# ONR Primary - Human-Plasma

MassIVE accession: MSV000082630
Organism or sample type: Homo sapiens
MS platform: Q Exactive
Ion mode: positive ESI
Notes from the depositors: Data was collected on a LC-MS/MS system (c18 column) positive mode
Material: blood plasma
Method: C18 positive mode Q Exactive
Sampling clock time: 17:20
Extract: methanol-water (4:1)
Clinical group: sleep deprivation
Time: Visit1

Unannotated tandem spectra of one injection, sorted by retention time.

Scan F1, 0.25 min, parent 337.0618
[337.061, 100] | [204.024, 32] | [132.003, 21] | [279.056, 18] | [203.076, 16] | [175.045, 11] | [217.056, 7] | [138.052, 7] | [247.066, 7] | [146.019, 7] | [233.051, 6] | [221.087, 6] | [178.009, 6] | [80.948, 5] | [164.029, 4] | [160.035, 4] | [62.982, 4] | [261.046, 4] | [235.066, 2] | [82.945, 2] | [140.068, 2] | [162.050, 2] | [189.061, 2] | [182.043, 2] | [265.064, 2] | [72.081, 2] | [221.053, 2] | [134.019, 1] | [203.042, 1] | [61.974, 1] | [104.992, 1] | [293.072, 1] | [98.919, 1] | [280.059, 1] | [174.013, 1] | [77.969, 1]

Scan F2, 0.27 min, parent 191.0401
[191.040, 100] | [173.030, 23] | [62.982, 5] | [174.149, 1] | [80.948, 1] | [174.033, 1]

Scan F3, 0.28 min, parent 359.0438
[359.044, 100] | [269.048, 55] | [199.990, 21] | [287.059, 17] | [301.038, 14] | [204.024, 14] | [132.003, 10] | [257.048, 9] | [255.033, 9] | [62.982, 8] | [315.053, 5] | [134.019, 5] | [138.053, 4] | [146.019, 4] | [226.006, 3] | [189.061, 3] | [160.035, 3] | [96.922, 3] | [283.028, 2] | [191.040, 2] | [270.051, 2] | [175.045, 2] | [243.033, 2] | [178.009, 2] | [341.033, 2] | [313.039, 2] | [271.064, 2] | [241.017, 1] | [80.948, 1]

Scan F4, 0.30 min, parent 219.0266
[82.945, 100] | [159.051, 52] | [85.028, 39] | [177.061, 34] | [90.977, 26] | [116.986, 19] | [98.975, 19] | [134.997, 12] | [80.948, 11] | [62.982, 8] | [162.050, 7] | [84.960, 4] | [86.993, 3] | [87.977, 3] | [60.081, 3] | [84.081, 3] | [172.952, 3] | [158.996, 2] | [174.021, 2]

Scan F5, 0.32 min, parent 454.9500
[396.991, 100] | [80.948, 40] | [418.980, 23] | [397.993, 7] | [96.922, 7] | [454.949, 7] | [419.989, 2] | [408.985, 2] | [338.921, 2]

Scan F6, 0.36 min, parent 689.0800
[315.079, 100] | [353.036, 11] | [396.990, 10] | [316.081, 6] | [182.042, 6]

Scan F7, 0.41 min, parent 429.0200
[331.044, 100] | [287.054, 56] | [243.065, 26] | [225.055, 24] | [305.066, 18] | [269.044, 16] | [56.965, 10] | [261.076, 7] | [91.912, 4] | [288.057, 4] | [349.055, 3] | [217.086, 3] | [332.047, 3] | [199.076, 3] | [125.107, 2] | [176.022, 2]

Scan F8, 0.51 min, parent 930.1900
[293.098, 100] | [160.060, 97] | [132.066, 32] | [894.018, 8] | [67.076, 6]

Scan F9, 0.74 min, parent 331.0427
[287.055, 100] | [243.065, 74] | [225.055, 60] | [269.044, 41] | [56.965, 38] | [305.065, 36] | [199.076, 20] | [261.075, 15] | [164.023, 13] | [125.107, 11] | [231.065, 9] | [201.055, 9] | [251.034, 9] | [217.087, 9] | [142.017, 8] | [200.023, 7] | [144.033, 7] | [128.002, 4] | [72.960, 4] | [213.054, 4] | [156.034, 4] | [162.043, 4] | [160.028, 4] | [172.028, 4] | [182.033, 3] | [181.064, 3] | [245.044, 3] | [270.047, 3] | [162.008, 3] | [148.028, 3] | [130.017, 3] | [219.065, 3] | [199.038, 3] | [197.059, 2] | [123.092, 2] | [157.029, 2]

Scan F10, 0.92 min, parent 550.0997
[188.071, 100] | [205.097, 31] | [146.060, 23] | [189.076, 6] | [202.049, 6] | [451.550, 6] | [112.099, 6] | [225.228, 5] | [264.170, 5] | [187.221, 5]

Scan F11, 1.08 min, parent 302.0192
[112.100, 100] | [70.065, 26] | [90.948, 16] | [72.938, 10] | [302.017, 7] | [174.009, 7] | [99.948, 6] | [117.958, 6] | [116.951, 6] | [108.958, 6] | [115.979, 5] | [72.934, 5] | [261.053, 5] | [110.962, 5] | [108.889, 4] | [55.001, 4]

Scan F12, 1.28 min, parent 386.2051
[140.068, 100] | [269.125, 42] | [210.052, 29] | [182.057, 17] | [236.262, 5]

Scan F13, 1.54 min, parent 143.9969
[84.960, 100] | [122.019, 40] | [120.024, 40] | [102.970, 29] | [120.981, 14] | [97.008, 13] | [56.965, 3]

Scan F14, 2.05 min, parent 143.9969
[84.960, 100] | [122.019, 49] | [120.024, 44] | [102.970, 25] | [97.008, 16] | [120.981, 11]

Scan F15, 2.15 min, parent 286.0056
[199.028, 100] | [262.989, 81] | [281.000, 34] | [181.017, 26] | [184.004, 8] | [244.978, 7] | [112.123, 5]

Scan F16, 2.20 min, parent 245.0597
[199.028, 100] | [181.017, 54] | [217.038, 15] | [184.005, 15] | [86.097, 7] | [240.250, 4] | [139.983, 3]

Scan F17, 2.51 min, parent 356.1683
[356.170, 100] | [186.895, 4] | [243.082, 4] | [119.953, 4]

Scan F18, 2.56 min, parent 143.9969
[84.960, 100] | [122.019, 59] | [120.024, 42] | [102.970, 24] | [97.008, 18] | [120.981, 11] | [79.018, 4] | [56.965, 3]

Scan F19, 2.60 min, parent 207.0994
[84.960, 100] | [207.099, 93] | [143.997, 32] | [102.970, 22] | [125.986, 18] | [120.981, 6] | [175.031, 5] | [184.969, 5] | [203.993, 5] | [176.195, 5] | [71.092, 4] | [54.922, 4] | [57.012, 4] | [56.023, 3]

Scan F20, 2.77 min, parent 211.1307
[211.130, 100] | [119.060, 13] | [147.946, 9] | [89.988, 7] | [131.836, 7] | [130.836, 6] | [74.938, 6]

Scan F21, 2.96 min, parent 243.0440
[197.012, 100] | [215.022, 32] | [179.001, 14] | [91.054, 9] | [198.014, 4] | [56.965, 4] | [220.028, 2]

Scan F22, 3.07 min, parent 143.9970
[84.960, 100] | [122.019, 76] | [120.024, 44] | [102.970, 24] | [97.008, 20] | [120.981, 11] | [103.054, 7] | [60.958, 4] | [78.997, 2] | [134.012, 2]

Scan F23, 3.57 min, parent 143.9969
[84.960, 100] | [122.019, 82] | [120.024, 48] | [102.970, 25] | [97.008, 22] | [120.981, 12] | [88.023, 11] | [79.018, 7] | [60.958, 4] | [121.966, 4] | [78.997, 3] | [134.012, 2] | [56.965, 2]

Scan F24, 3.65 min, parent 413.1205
[413.121, 100] | [355.044, 15] | [251.068, 15] | [357.303, 9] | [302.963, 7] | [85.005, 7] | [99.942, 6] | [57.074, 5]

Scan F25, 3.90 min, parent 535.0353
[188.074, 100] | [302.988, 88] | [348.976, 46] | [301.980, 34] | [293.957, 21] | [144.084, 8] | [347.969, 8] | [535.034, 6] | [142.068, 6] | [278.988, 6] | [73.011, 4] | [75.097, 4] | [116.878, 4] | [56.065, 2]

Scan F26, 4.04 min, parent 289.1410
[289.141, 100] | [90.977, 57] | [160.021, 25] | [213.048, 11] | [197.815, 7] | [144.930, 6] | [170.216, 6] | [148.098, 6]

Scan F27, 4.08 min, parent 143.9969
[84.960, 100] | [122.019, 94] | [120.023, 46] | [102.970, 29] | [79.018, 28] | [88.023, 21] | [97.007, 18] | [120.981, 11] | [60.958, 6] | [70.013, 2] | [98.096, 2] | [71.952, 2] | [102.013, 2]

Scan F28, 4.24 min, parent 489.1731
[443.141, 100] | [172.943, 28] | [425.131, 26] | [345.175, 22] | [190.953, 21] | [162.186, 6] | [80.058, 5] | [195.958, 5] | [129.983, 5]

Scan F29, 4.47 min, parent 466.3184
[466.318, 100] | [302.246, 56] | [201.141, 8] | [406.173, 8] | [162.969, 8] | [57.030, 5]

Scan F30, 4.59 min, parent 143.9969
[122.019, 100] | [84.960, 91] | [121.966, 37] | [120.024, 32] | [79.018, 27] | [102.970, 24] | [88.023, 19] | [97.008, 16] | [120.981, 10] | [62.929, 8] | [56.965, 8] | [60.958, 4] | [103.054, 4] | [103.956, 3] | [116.002, 3] | [134.012, 2]

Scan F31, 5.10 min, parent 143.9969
[79.018, 100] | [121.966, 88] | [84.960, 78] | [88.023, 68] | [122.019, 67] | [120.024, 21] | [102.970, 18] | [62.929, 14] | [56.965, 13] | [97.008, 11] | [120.965, 10] | [103.956, 10] | [120.981, 9] | [70.013, 8] | [60.958, 7] | [97.028, 3]

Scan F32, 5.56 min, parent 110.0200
[87.004, 100] | [96.009, 15] | [77.999, 6] | [72.937, 4] | [67.055, 4] | [88.004, 3] | [90.948, 3]

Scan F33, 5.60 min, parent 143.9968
[79.018, 100] | [88.023, 68] | [84.960, 62] | [121.966, 57] | [122.019, 51] | [56.965, 12] | [62.929, 12] | [102.970, 12] | [70.013, 11] | [120.023, 10] | [60.958, 8] | [120.981, 7] | [97.008, 7] | [103.956, 4] | [120.965, 3] | [97.029, 3] | [103.054, 3]

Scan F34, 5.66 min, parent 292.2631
[292.263, 100] | [160.061, 53] | [132.065, 26] | [134.043, 5] | [209.946, 5]

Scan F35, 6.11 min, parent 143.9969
[79.018, 100] | [88.023, 67] | [121.966, 53] | [84.960, 33] | [122.019, 24] | [56.965, 17] | [70.013, 13] | [102.970, 8] | [62.929, 8] | [120.981, 6] | [120.024, 6] | [120.965, 5] | [97.008, 4] | [60.958, 3] | [97.028, 3] | [103.956, 2]

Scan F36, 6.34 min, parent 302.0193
[112.099, 100] | [70.065, 23] | [157.006, 8] | [116.951, 7] | [90.948, 7] | [72.937, 7] | [132.983, 6] | [162.008, 6] | [212.025, 6] | [243.006, 6] | [133.990, 5] | [99.948, 5] | [136.009, 5] | [116.130, 5] | [56.015, 4]

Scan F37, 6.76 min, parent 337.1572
[291.125, 100] | [273.113, 49] | [271.098, 22] | [309.134, 11] | [314.140, 11] | [296.128, 9] | [292.127, 8] | [174.162, 5]

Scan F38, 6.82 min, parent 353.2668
[353.266, 100] | [230.140, 14] | [335.240, 3] | [309.070, 3]

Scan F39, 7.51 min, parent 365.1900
[301.146, 100] | [319.156, 88] | [281.120, 29] | [299.130, 23] | [279.104, 17] | [283.136, 10] | [302.148, 9] | [72.937, 9] | [297.115, 7] | [320.159, 7] | [337.166, 4] | [323.195, 4] | [347.295, 3] | [324.162, 3] | [277.084, 3] | [91.911, 2] | [67.054, 2] | [144.994, 2] | [70.958, 2] | [90.948, 2] | [81.070, 2] | [325.298, 2]

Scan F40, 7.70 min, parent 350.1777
[327.161, 100] | [309.150, 86] | [307.134, 45] | [305.119, 10] | [328.165, 9] | [310.155, 7] | [325.144, 7] | [350.180, 4] | [72.937, 4] | [327.199, 4] | [308.138, 4] | [90.948, 3] | [242.791, 2]
